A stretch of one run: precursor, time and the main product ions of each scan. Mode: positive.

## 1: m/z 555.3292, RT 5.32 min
426.2706:201 394.2969:220 392.2815:149 334.2122:175 333.2088:603 243.1495:231 190.1714:177 189.1679:845 183.0692:136 164.0414:325 160.0474:222 147.1223:182 144.1062:640 133.1060:317 130.0912:240 130.0544:999 123.1220:138 122.0315:407 119.0904:422 105.0748:289 91.0597:205 85.0339:548

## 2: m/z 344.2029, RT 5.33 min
284.1718:55 258.1549:51 240.2003:111 240.1527:90 239.1504:999 223.1743:124 222.1875:383 187.0408:104 155.1472:98 147.1251:55 139.0262:113 137.0643:39 135.1210:52 121.1068:84 107.0894:60 105.0748:80 97.0694:43 95.0905:113 93.0719:44 91.0581:46 88.0467:46 81.0750:68

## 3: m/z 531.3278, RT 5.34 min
529.3141:345 483.2681:130 465.2567:220 408.1186:128 407.1101:177 369.2889:109 310.2165:181 310.1857:196 309.2092:523 286.1863:233 256.1578:97 225.1877:115 164.0431:285 162.0272:143 159.1211:98 145.1078:121 144.1053:274 130.0925:99 130.0547:999 122.0332:180 109.1062:215 85.0341:331

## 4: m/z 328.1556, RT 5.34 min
299.1353:37 298.1357:717 275.1321:145 269.1276:131 268.1238:999 259.1211:78 247.1260:38 245.1229:205 240.1206:39 239.1222:171 238.1134:581 232.1123:73 229.1133:48 217.1056:46 216.1167:44 215.1110:210 209.1093:155 208.1030:295 202.1029:70 195.0946:40 135.1237:45 93.0737:48

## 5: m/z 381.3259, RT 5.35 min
364.3063:159 363.3028:991 348.2899:85 347.2809:220 346.2775:999 292.2302:334 276.2072:82 275.2043:382 257.1935:182 247.2096:187 229.1983:92 187.1150:85 175.1160:187 165.0947:123 163.0797:592 151.0801:673 149.1005:117 147.0854:99 135.0851:230 131.0901:84 83.0911:96 72.0871:106

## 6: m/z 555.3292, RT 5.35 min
553.2971:162 426.2692:216 394.2968:225 392.2820:157 333.2085:710 243.1498:204 203.1839:209 190.1711:146 189.1677:801 183.0674:136 164.0425:362 160.0464:190 147.1204:167 144.1059:644 133.1058:373 130.0908:262 130.0543:999 122.0322:350 119.0897:529 105.0745:298 91.0592:200 85.0337:469

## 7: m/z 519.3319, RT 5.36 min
517.3008:587 516.3398:38 449.2973:28 448.2972:213 447.2947:999 446.2844:85 445.2787:381 149.1018:21 147.1200:25 128.0755:61

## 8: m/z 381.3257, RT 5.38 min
364.3059:198 363.3033:897 347.2802:214 346.2772:999 292.2300:349 276.2082:79 275.2042:473 257.1935:169 247.2091:171 229.1985:79 187.1156:80 177.0949:79 175.1160:162 165.0945:126 164.0799:80 163.1162:105 163.0795:537 151.0792:579 149.0997:128 135.0844:188 123.0853:87 72.0862:76

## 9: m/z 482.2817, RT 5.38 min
353.2029:299 336.1952:61 335.1929:389 317.1840:132 290.1981:187 289.1943:827 279.1736:134 245.1681:215 241.1584:78 189.1491:54 188.1474:376 177.1147:144 176.1110:999 169.1381:197 162.1170:80 160.1162:69 160.0803:144 158.1009:338 132.0848:73 126.1327:70 120.0859:62 86.1022:175

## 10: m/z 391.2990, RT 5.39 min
389.2711:598 371.2611:421 355.2641:812 354.2546:260 353.2510:999 335.2408:288 215.1454:268 213.1694:274 199.1522:319 197.1374:370 175.1166:279 161.1374:273 159.1215:723 157.1058:326 149.1369:288 147.1202:513 145.1050:537 135.1206:446 133.1055:456 131.0896:255 107.0909:297 95.0904:300

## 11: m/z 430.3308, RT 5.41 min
389.2744:80 371.2481:92 353.2399:163 326.2423:89 325.2402:442 288.2269:158 287.2247:859 269.2137:135 251.2039:129 223.2097:309 205.1988:204 159.1207:86 149.1367:133 147.1212:90 145.1073:79 144.1061:286 135.1215:194 133.1054:100 121.1058:159 109.1061:121 95.0903:148 85.0339:999

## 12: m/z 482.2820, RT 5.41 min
434.3296:150 354.2072:133 353.2026:818 336.1958:151 335.1927:999 317.1821:243 290.1963:127 289.1939:585 279.1738:125 245.1658:122 241.1596:419 188.1475:205 176.1114:679 169.1385:157 162.1167:135 159.1213:152 158.1003:271 147.1202:123 133.1056:160 128.0755:185 86.1015:189 75.0317:165

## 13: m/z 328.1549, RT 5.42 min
298.1351:892 289.1300:157 280.1252:108 277.1308:87 275.1336:176 269.1315:80 268.1239:844 266.1266:117 259.1192:306 257.1216:182 247.1211:144 245.1225:406 239.1189:179 238.1145:999 229.1104:146 228.1162:79 227.1121:104 216.1150:81 215.1114:313 209.1101:215 208.1045:176 202.1036:128

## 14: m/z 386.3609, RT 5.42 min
371.2607:189 368.3367:173 367.3351:495 353.2497:479 351.3116:292 350.3081:999 335.2395:161 213.1682:91 211.1520:94 197.1358:96 161.1371:92 159.1207:224 157.1055:165 147.1210:147 145.1052:133 135.1215:181 133.1054:145 121.1057:95 119.0904:115 107.0905:120 95.0907:145 72.0871:105

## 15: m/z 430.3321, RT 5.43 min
411.2223:135 373.2771:115 356.2698:149 355.2656:342 353.2341:126 325.2406:281 288.2286:93 287.2251:539 251.2041:95 223.2097:184 205.1992:146 159.1208:77 149.1368:97 147.1207:72 145.1066:68 144.1065:233 135.1211:107 121.1060:76 109.1053:87 107.0913:69 95.0907:73 85.0339:999

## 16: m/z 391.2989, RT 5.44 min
373.2764:155 356.2694:242 355.2662:999 353.2503:97 261.1878:151 247.1722:176 231.1774:210 213.1674:282 211.1515:99 207.1417:236 199.1516:111 175.1523:101 161.1369:420 159.1212:259 147.1212:452 145.1059:232 135.1214:116 133.1056:283 121.1060:129 119.0901:186 107.0906:169 105.0749:148

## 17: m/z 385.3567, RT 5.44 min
383.2418:207 371.2575:41 368.3321:80 367.3356:499 353.2507:108 351.3098:199 350.3075:999 332.2987:43 197.1377:44 175.1153:46 159.1209:76 157.1080:51 149.0976:51 147.1214:76 145.1052:58 135.1217:70 121.1052:91 119.0910:44 109.1055:66 95.0902:86 81.0753:46 72.0866:127

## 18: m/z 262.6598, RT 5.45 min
233.1332:342 224.1294:999 217.0815:157 215.1258:331 206.1155:213 203.1068:140 203.0648:140 190.0995:151 183.0912:171 170.0831:199 169.0752:156 159.1211:145 149.0999:931 147.1217:208 145.1037:236 133.1069:262 131.0885:139 107.0899:176 105.0756:247 97.9713:146 91.0611:148 81.0753:190

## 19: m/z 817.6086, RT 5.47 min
391.2871:23 375.2828:25 374.2798:204 373.2765:705 357.2723:31 356.2692:272 355.2660:999 337.2555:41 245.1572:22

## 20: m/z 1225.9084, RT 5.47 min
819.5903:39 818.5874:136 817.5839:270 800.5768:39 799.5734:79 781.5626:25 391.2867:77 375.2826:33 374.2798:250 373.2765:999 356.2690:113 355.2659:457

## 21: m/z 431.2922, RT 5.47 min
429.2337:342 412.2275:88 411.2226:303 393.2149:79 373.2768:49 357.2724:98 356.2690:393 355.2663:999 287.2256:74 261.1879:48 254.2077:53 245.1567:71 213.1678:73 199.1523:71 161.1364:62 159.1215:94 147.1214:82 145.1058:80 133.1063:53 109.1062:53 107.0898:51 85.0342:151

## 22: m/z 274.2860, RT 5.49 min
257.2704:183 256.2673:999 256.0812:60 231.2548:47 230.2499:197 224.1268:114 214.0357:130 212.2387:74 199.1541:46 159.0331:71 149.1003:230 145.1049:72 131.0909:69 107.0913:48 106.0908:501 106.0721:71 105.0740:72 102.0964:214 95.0916:52 88.0805:574 71.0915:53 70.0702:100

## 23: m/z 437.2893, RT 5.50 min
427.1947:247 409.1844:457 407.1651:139 381.3157:150 356.2718:231 355.2662:999 353.1992:163 339.2331:155 335.1918:184 276.2010:192 247.1765:121 213.1694:200 204.1771:184 189.1299:172 161.1356:133 159.1226:226 149.1001:279 145.1068:180 133.1050:155 121.1042:120 109.1062:111 107.0912:139

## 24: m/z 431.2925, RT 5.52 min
429.2335:434 413.3079:323 411.2221:291 357.2710:142 356.2707:450 355.2645:999 325.2419:123 287.2269:187 213.1666:161 161.1369:225 159.1209:219 147.1209:207 145.1073:166 144.1058:123 135.1208:185 133.1051:176 131.0912:143 121.1041:183 109.1065:188 107.0906:175 95.0907:139 85.0328:381

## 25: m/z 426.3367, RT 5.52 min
411.2254:49 373.2772:134 356.2689:277 355.2650:999 337.2536:51 273.1903:38 261.1859:49 247.1696:68 245.1569:85 227.1835:49 213.1672:84 211.1508:39 199.1511:39 185.1361:49 161.1360:53 159.1209:78 147.1210:76 145.1059:69 133.1051:51 119.0893:45 107.0899:66 105.0753:39

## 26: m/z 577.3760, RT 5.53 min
507.3427:39 506.3390:302 505.3357:999 289.1931:32

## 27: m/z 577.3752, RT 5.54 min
507.3431:49 506.3392:277 505.3358:999

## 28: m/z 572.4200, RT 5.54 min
505.3358:522 492.3355:25 247.1575:35 189.1170:74 175.1375:61 132.0787:64 131.0749:999 117.0955:77 103.0797:138

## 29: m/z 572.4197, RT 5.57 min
506.3383:21 505.3360:773 247.1593:30 189.1155:90 175.1389:36 132.0786:78 131.0749:999 117.0962:83 103.0803:214

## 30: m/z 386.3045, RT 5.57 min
327.2209:49 211.1513:45 184.1814:86 183.1786:677 166.1713:73 165.1682:477 145.1087:86 145.0565:71 144.1059:272 133.1058:61 123.1219:373 121.1066:59 110.1085:97 109.1058:911 107.0909:51 97.1073:110 96.0941:69 95.0909:999 85.0341:147 83.0912:142 81.0755:277 67.0599:56

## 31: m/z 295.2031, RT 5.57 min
277.1842:47 249.1032:63 232.1345:103 215.1235:40 209.0741:47 203.1147:129 191.0665:33 174.0949:185 163.0761:62 161.1371:41 160.0639:42 154.0802:184 153.0717:52 151.1169:64 149.0623:51 137.0641:53 135.1213:53 134.0651:44 125.0574:37 124.0516:75 123.0487:999 93.0768:46

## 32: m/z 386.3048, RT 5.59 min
369.2437:187 311.2039:128 231.1262:82 230.1191:72 229.1115:163 210.1441:106 197.1371:74 183.1784:423 183.1210:88 173.1000:80 165.1687:349 155.0890:80 144.1064:244 123.1211:249 109.1059:770 97.1055:84 96.0947:95 95.0905:999 85.0347:95 83.0905:148 81.0752:265 67.0614:67

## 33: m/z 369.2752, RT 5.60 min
355.2664:999 334.3119:205 273.1862:134 247.1707:123 245.1573:145 239.1817:191 227.1833:137 225.1669:158 213.1664:160 199.1500:212 197.1383:127 185.1354:186 161.1350:133 159.1209:259 157.1053:235 147.1221:249 145.1063:304 135.1216:148 131.0892:145 121.1041:124 107.0907:259 105.0748:130

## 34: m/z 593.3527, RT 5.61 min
469.2556:27 468.2512:103 344.1750:88 343.1681:145 304.1766:116 303.1731:621 181.1092:109 180.1059:999 124.0805:62

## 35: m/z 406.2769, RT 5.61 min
355.2698:48 201.1669:53 189.1344:64 175.1558:45 161.1371:113 159.1218:79 157.1036:44 147.1221:71 145.1046:64 135.0833:51 133.1046:65 127.0288:41 126.0264:999 121.1056:64 119.0893:63 109.1074:158 108.0164:57 107.0897:60 105.0755:65 95.0913:153 93.0745:47 81.0752:109

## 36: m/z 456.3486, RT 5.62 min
379.2503:300 361.2390:252 278.2228:213 277.2195:836 259.2094:183 249.2245:90 241.1979:107 161.1376:127 159.1212:106 149.1369:192 149.1005:157 147.1216:173 145.1070:94 144.1061:357 135.1210:382 133.1056:133 121.1060:346 109.1057:134 107.0900:109 95.0904:99 85.0339:999 81.0750:106

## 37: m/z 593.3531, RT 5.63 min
591.3265:27 469.2552:23 468.2515:87 462.2662:27 458.2630:26 457.2579:145 345.1809:24 344.1735:89 343.1681:145 304.1758:125 303.1735:555 181.1094:116 180.1060:999 124.0803:58

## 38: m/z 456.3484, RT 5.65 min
379.2505:216 361.2402:181 278.2231:161 277.2195:678 259.2090:160 249.2247:66 241.1987:79 165.1316:88 161.1370:109 151.1163:66 149.1371:155 149.1005:105 147.1208:139 144.1066:300 135.1215:304 133.1059:112 121.1057:298 109.1060:86 107.0906:99 95.0908:109 93.0750:79 85.0340:999

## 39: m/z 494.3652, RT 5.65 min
492.3377:68 491.3343:37 436.2778:62 435.2752:232 334.2500:267 333.2458:999 306.2525:62 305.2504:217 203.1482:52 189.1315:168 175.1169:36 163.0804:60 150.1033:40 149.1005:272 149.0653:37 145.1075:37 144.1066:134 137.0633:40 124.0519:79 123.0489:809 109.1065:39 85.0338:464

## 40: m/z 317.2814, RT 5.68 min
281.2462:181 263.2364:276 249.1889:360 245.2302:235 163.1528:252 161.1359:190 149.1375:233 147.1212:399 137.1009:220 135.1208:636 133.1055:444 123.1214:252 121.1061:518 119.0910:264 109.1049:579 107.0909:259 97.1062:536 95.0907:999 93.0746:233 83.0909:431 81.0763:447 69.0764:216

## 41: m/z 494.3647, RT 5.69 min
492.3384:194 491.3269:110 435.2755:134 334.2488:242 333.2463:999 305.2484:208 229.1609:102 203.1461:93 189.1333:447 163.0797:103 161.1375:113 150.1064:94 149.1005:929 144.1063:98 137.0652:132 135.1216:139 126.0274:88 124.0522:133 123.0478:621 109.1070:106 95.0926:91 85.0338:315

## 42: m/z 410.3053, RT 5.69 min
376.3241:271 355.2653:245 207.1767:422 189.1670:999 163.1521:362 161.1376:311 159.1200:280 157.1052:384 147.1196:563 144.1066:399 135.1207:288 133.1058:704 131.0896:257 121.1070:413 119.0906:600 109.1059:587 107.0904:410 105.0749:375 95.0896:278 93.0745:364 91.0600:261 85.0348:370

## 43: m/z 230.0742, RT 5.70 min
215.0445:90 204.0313:56 203.0381:111 202.0704:61 202.0359:999 197.0870:103 196.0785:61 186.0409:42 184.0798:59 184.0267:42 174.0412:252 170.0631:76 169.0556:479 168.0853:62 159.0285:50 158.0645:485 156.0849:98 147.0306:86 140.0539:53 130.0337:180 129.0760:46 115.0592:46

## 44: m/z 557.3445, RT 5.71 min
555.3143:96 428.2827:95 396.3153:96 380.2829:138 336.2279:295 335.2239:999 274.1150:187 251.2047:125 242.1416:82 233.1922:141 205.1990:87 191.1830:119 164.0417:182 144.1058:342 135.1207:90 131.0749:162 130.0918:315 130.0539:84 122.0319:208 121.1058:121 107.0916:73 85.0337:440

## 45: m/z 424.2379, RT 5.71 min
409.3143:162 379.2046:131 334.2025:108 333.1988:194 277.1594:338 263.0811:120 232.1535:251 231.1527:999 222.1306:108 189.1305:209 186.1303:518 173.1376:126 159.1196:121 151.0812:155 149.1002:360 148.0803:405 147.1214:109 135.1223:165 130.0702:133 120.0855:816 109.1057:124 105.0738:164

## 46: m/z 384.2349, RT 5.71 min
369.3489:330 352.3249:999 338.2186:158 310.1879:174 203.1825:168 189.1687:536 187.1524:157 161.1376:233 147.1194:154 147.0857:250 135.1214:171 133.1048:583 132.0160:351 131.0913:169 121.1056:314 119.0911:337 109.1050:350 105.0742:396 95.0911:206 93.0749:169 91.0597:268 81.0761:157

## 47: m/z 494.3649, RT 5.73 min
436.2798:64 435.2758:219 399.2561:21 357.2441:23 351.2566:32 335.2513:28 334.2485:264 333.2450:999 315.2349:23 306.2536:59 305.2511:210 165.0942:22 163.0793:48 151.0786:22 149.0997:28 149.0635:38 144.1062:173 137.0642:50 124.0518:73 123.0487:960 111.0493:24 85.0339:527

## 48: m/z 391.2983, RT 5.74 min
373.2758:217 356.2688:221 355.2661:999 353.2486:182 337.2550:256 327.2719:204 309.2609:177 215.1812:196 213.1684:248 199.1517:258 173.1365:156 161.1372:326 159.1212:617 149.1365:156 147.1212:372 145.1050:284 135.1210:166 133.1054:326 131.0891:145 107.0914:215 105.0749:193 95.0907:145

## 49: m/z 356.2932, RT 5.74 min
298.2109:31 297.2109:165 173.1381:28 161.1354:37 159.1227:45 157.1051:37 149.1362:29 147.1208:41 145.1059:37 144.1074:198 135.1213:43 133.1040:39 131.0918:27 121.1048:39 119.0905:29 107.0906:76 97.1057:48 95.0920:54 86.0374:60 85.0338:999 83.0907:40 69.0768:28

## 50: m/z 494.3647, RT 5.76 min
436.2807:66 435.2749:221 357.2475:30 351.2573:30 334.2492:243 333.2451:999 315.2316:26 306.2543:54 305.2505:229 189.1295:26 165.0953:40 163.0784:53 149.1003:53 149.0637:41 147.0485:26 144.1056:122 137.0645:49 124.0522:55 123.0487:823 95.0907:26 86.0375:27 85.0340:498

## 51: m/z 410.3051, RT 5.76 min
213.1688:89 207.1771:185 190.1718:193 189.1674:999 163.1528:302 161.1356:113 147.1200:260 145.1063:82 144.1052:230 133.1052:701 123.1218:101 121.1049:208 120.0934:78 119.0901:570 109.1056:244 107.0900:217 105.0743:140 95.0904:161 93.0741:100 91.0600:251 85.0340:108 81.0756:112

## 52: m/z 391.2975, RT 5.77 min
355.2659:351 331.1945:156 199.1508:100 187.1527:106 183.0695:113 173.1368:99 161.1374:161 159.1207:300 147.1228:113 145.1057:164 144.1055:176 135.1220:123 133.1062:180 131.0898:276 121.1060:131 119.0903:166 117.0755:99 107.0908:141 105.0746:126 91.0600:163 85.0337:999 81.0755:114

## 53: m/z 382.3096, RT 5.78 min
267.1630:69 255.1633:171 253.1465:48 241.1451:84 203.1830:109 171.0694:73 165.1323:71 153.1322:134 147.1209:122 144.1062:420 139.1158:68 135.1211:61 133.1054:80 123.1213:274 121.1065:102 109.1061:375 107.0901:107 97.1059:58 95.0906:97 85.0340:999 81.0755:79 69.0757:133

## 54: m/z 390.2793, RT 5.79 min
376.2607:337 370.2863:139 355.2686:197 353.2484:159 331.1946:194 213.1664:139 199.1513:127 161.1377:333 159.1207:406 157.1066:159 147.1221:198 145.1052:209 144.1052:222 135.1221:147 133.1065:204 131.0893:195 121.1064:129 119.0899:199 117.0742:199 109.1063:138 105.0753:212 85.0337:999

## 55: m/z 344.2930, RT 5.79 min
342.3420:67 285.2064:151 273.1729:38 202.0991:41 183.1780:103 177.0938:47 165.0914:62 165.0211:38 149.1365:38 149.0995:76 144.1051:167 137.1376:41 135.1199:48 133.1062:41 129.0792:50 121.1061:71 117.0754:54 109.1047:74 107.0897:72 95.0892:69 93.0745:44 85.0340:999

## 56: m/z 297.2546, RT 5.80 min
279.2350:444 261.2261:256 173.1371:171 161.1375:227 159.1225:184 151.1169:232 149.1354:260 147.1205:177 145.1055:211 135.1211:566 133.1055:288 131.0904:234 123.1212:196 121.1057:493 119.0898:221 109.1064:497 107.0906:553 95.0909:999 93.0752:513 81.0756:602 79.0605:254 67.0597:173

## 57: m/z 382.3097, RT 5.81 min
267.1638:69 255.1634:148 241.1469:84 203.1823:80 177.1673:47 171.0692:70 165.1326:51 153.1324:124 151.1162:51 147.1209:113 144.1064:368 139.1169:70 135.1214:65 123.1217:262 121.1054:99 109.1065:330 107.0906:59 105.0742:45 95.0912:103 85.0339:999 81.0757:89 69.0764:129

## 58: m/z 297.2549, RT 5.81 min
279.2333:374 161.1376:357 151.1167:278 149.1373:237 147.1209:245 145.1056:198 135.1207:462 133.1063:285 131.0906:249 123.1219:275 121.1056:475 119.0902:264 109.1062:711 107.0902:512 105.0758:253 97.0705:197 95.0903:999 93.0752:574 91.0602:203 81.0753:824 79.0606:246 69.0759:206

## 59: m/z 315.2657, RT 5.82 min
279.2359:332 261.2247:383 161.1373:228 159.1214:174 149.1371:221 147.1217:227 145.1048:180 135.1214:437 133.1050:315 131.0900:154 123.1207:313 121.1057:556 119.0900:187 109.1062:858 107.0907:422 105.0744:160 95.0907:999 93.0749:380 91.0595:176 81.0759:702 79.0603:222 67.0598:154

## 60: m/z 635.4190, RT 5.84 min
565.3851:56 564.3814:302 563.3781:999 131.0748:30

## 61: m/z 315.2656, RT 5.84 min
279.2337:194 261.2259:290 173.1331:203 161.1367:223 159.1207:169 149.1372:241 147.1205:245 145.1061:222 135.1219:280 133.1056:309 131.0901:225 123.1217:284 121.1049:450 119.0894:226 109.1060:690 107.0891:305 105.0746:207 97.1063:168 95.0908:999 93.0744:441 81.0760:574 67.0611:262

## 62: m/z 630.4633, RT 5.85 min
563.3762:370 247.1591:39 189.1157:79 175.1366:36 132.0777:101 131.0746:999 117.0955:77 103.0803:143

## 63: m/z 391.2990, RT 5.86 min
373.2766:79 356.2690:132 355.2658:560 337.2549:225 319.2446:114 310.2638:224 309.2607:999 245.1569:99 227.1828:106 215.1830:220 213.1670:162 201.1675:171 199.1518:245 161.1370:129 159.1210:152 149.1368:233 147.1211:168 145.1057:615 133.1055:121 121.1055:83 119.0899:88 107.0902:102

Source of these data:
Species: Mus musculus
Instrument: impact
Run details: method: LC-MS C18 positive ESI, maXis Impact; latitude and longitude as deposited: 32.84 N, 117.26 W; health: Chagas disease (infected); material: feces; time: day 7 post-infection; extract: 50% methanol; treatment: Trypanosoma cruzi infection (CL+Luc); infection phase: post
Tags: Chagas, fecal, Trypanosoma cruzi
